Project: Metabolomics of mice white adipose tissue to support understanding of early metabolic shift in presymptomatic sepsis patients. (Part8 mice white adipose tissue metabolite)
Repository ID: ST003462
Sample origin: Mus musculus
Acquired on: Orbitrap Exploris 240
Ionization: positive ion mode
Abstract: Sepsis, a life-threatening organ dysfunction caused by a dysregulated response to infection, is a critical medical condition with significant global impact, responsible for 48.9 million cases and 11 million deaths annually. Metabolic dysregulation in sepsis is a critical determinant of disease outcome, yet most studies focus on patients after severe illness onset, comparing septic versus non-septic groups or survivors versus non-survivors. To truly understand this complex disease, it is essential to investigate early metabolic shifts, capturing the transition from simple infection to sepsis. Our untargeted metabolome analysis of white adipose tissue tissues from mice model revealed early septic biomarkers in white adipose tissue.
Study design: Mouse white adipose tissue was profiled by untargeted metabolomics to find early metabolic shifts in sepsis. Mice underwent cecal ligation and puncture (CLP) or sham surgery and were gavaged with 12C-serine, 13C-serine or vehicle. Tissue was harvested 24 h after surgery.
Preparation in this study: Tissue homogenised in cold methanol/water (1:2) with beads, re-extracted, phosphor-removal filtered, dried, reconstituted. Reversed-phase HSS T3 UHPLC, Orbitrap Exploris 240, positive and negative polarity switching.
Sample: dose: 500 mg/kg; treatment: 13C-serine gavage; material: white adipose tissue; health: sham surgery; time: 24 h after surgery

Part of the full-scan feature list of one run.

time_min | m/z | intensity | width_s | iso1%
0.08 | 164.984 | 1.4e5 | 13 | -
0.08 | 118.979 | 1.1e5 | 14 | -
0.09 | 150.969 | 9.6e5 | 10 | 2
0.09 | 104.963 | 2.8e5 | 28 | -
0.18 | 118.086 | 9.3e5 | 7 | -
0.18 | 79.956 | 4.4e5 | 32 | -
0.19 | 96.982 | 2.0e5 | 36 | -
0.21 | 150.969 | 7.7e5 | 3 | -
0.21 | 81.954 | 1.9e5 | 31 | -
0.22 | 173.029 | 2.5e5 | 24 | -
0.24 | 159.013 | 7.8e5 | 32 | 3
0.24 | 417.840 | 1.6e5 | 27 | -
0.27 | 431.819 | 4.9e5 | 39 | 20
0.27 | 429.824 | 1.3e5 | 36 | -
0.39 | 118.086 | 8.3e5 | 8 | -
0.45 | 480.836 | 1.1e5 | 45 | -
0.47 | 462.825 | 3.1e5 | 44 | -
0.50 | 89.964 | 5.4e5 | 24 | -
0.50 | 400.800 | 2.0e5 | 46 | 18
0.55 | 418.811 | 1.1e5 | 46 | -
0.61 | 89.964 | 6.5e5 | 7 | -
0.62 | 264.873 | 3.0e5 | 56 | -
0.62 | 263.889 | 2.6e5 | 56 | -
0.69 | 118.086 | 8.7e5 | 19 | -
0.75 | 484.828 | 1.1e5 | 50 | -
0.77 | 89.964 | 6.9e5 | 17 | -
0.77 | 135.969 | 4.0e5 | 51 | -
0.78 | 90.971 | 1.1e5 | 49 | -
0.78 | 115.963 | 1.0e5 | 60 | -
0.84 | 118.086 | 7.9e5 | 3 | -
0.88 | 282.883 | 1.1e5 | 55 | -
0.89 | 118.086 | 8.6e5 | 3 | -
0.90 | 73.969 | 3.6e5 | 41 | -
0.90 | 257.248 | 1.5e5 | 59 | 22
0.91 | 204.220 | 1.2e6 | 3 | 11
0.91 | 112.112 | 9.9e5 | 4 | 6
0.91 | 256.134 | 6.0e5 | 3 | -
0.91 | 302.140 | 5.5e5 | 3 | -
0.91 | 85.089 | 2.9e5 | 3 | -
0.91 | 118.966 | 2.0e5 | 50 | -
0.91 | 301.113 | 1.3e5 | 3 | -
0.91 | 93.602 | 1.2e5 | 3 | -
0.92 | 449.078 | 7.9e5 | 3 | 19
0.92 | 259.143 | 5.1e5 | 3 | 9
0.92 | 217.239 | 4.9e5 | 3 | -
0.92 | 80.049 | 2.8e5 | 3 | -
0.92 | 297.116 | 2.4e5 | 3 | -
0.92 | 172.992 | 2.0e5 | 49 | -
0.92 | 309.141 | 1.8e5 | 3 | -
0.92 | 329.096 | 1.8e5 | 3 | -
0.92 | 301.152 | 1.4e5 | 3 | -
0.92 | 453.075 | 1.4e5 | 3 | -
0.92 | 264.137 | 1.2e5 | 3 | -
0.92 | 291.123 | 1.0e5 | 3 | -
0.93 | 118.086 | 8.3e5 | 3 | -
0.95 | 162.956 | 1.6e5 | 16 | -
0.96 | 75.092 | 5.1e5 | 4 | -
0.96 | 246.090 | 2.1e5 | 4 | -
0.97 | 208.087 | 6.5e5 | 4 | 9
0.97 | 147.163 | 3.5e5 | 5 | -
0.97 | 160.181 | 1.2e5 | 5 | -
0.98 | 118.086 | 7.7e5 | 5 | -
1.00 | 248.090 | 4.1e5 | 5 | -
1.00 | 250.086 | 1.5e5 | 5 | -
1.00 | 332.266 | 1.1e5 | 3 | -
1.01 | 232.928 | 1.1e6 | 3 | -
1.01 | 86.993 | 1.0e6 | 3 | 13
1.01 | 102.970 | 9.9e5 | 3 | -
1.01 | 101.008 | 8.7e5 | 3 | 13
1.01 | 148.976 | 8.7e5 | 3 | -
1.01 | 234.961 | 8.0e5 | 3 | 15
1.01 | 214.918 | 7.5e5 | 3 | -
1.01 | 116.986 | 6.8e5 | 3 | -
1.01 | 248.900 | 6.2e5 | 4 | 4
1.01 | 132.998 | 5.7e5 | 3 | 5
1.01 | 218.984 | 3.8e5 | 3 | 22
1.01 | 250.939 | 3.5e5 | 2 | -
1.01 | 114.988 | 3.0e5 | 3 | 12
1.01 | 230.890 | 2.4e5 | 4 | -
1.01 | 68.982 | 2.2e5 | 3 | -
1.01 | 346.908 | 2.2e5 | 3 | -
1.01 | 362.885 | 2.1e5 | 3 | -
1.01 | 458.855 | 2.0e5 | 3 | -
1.01 | 121.016 | 2.0e5 | 3 | -
1.01 | 198.940 | 1.8e5 | 3 | -
1.01 | 232.999 | 1.7e5 | 3 | -
1.01 | 249.949 | 1.4e5 | 4 | 16
1.01 | 328.898 | 1.3e5 | 2 | -
1.01 | 254.084 | 1.3e5 | 3 | -
1.01 | 266.911 | 1.2e5 | 4 | -
1.01 | 137.029 | 1.1e5 | 3 | -
1.01 | 378.858 | 1.0e5 | 3 | -
1.02 | 105.003 | 6.0e5 | 3 | 15
1.02 | 537.661 | 2.2e5 | 3 | 41
1.02 | 120.020 | 1.8e5 | 3 | -
1.02 | 119.959 | 1.7e5 | 5 | -
1.02 | 147.014 | 1.4e5 | 3 | -
1.02 | 344.876 | 1.4e5 | 3 | -
1.02 | 151.009 | 1.4e5 | 3 | -
1.02 | 86.009 | 1.3e5 | 3 | -
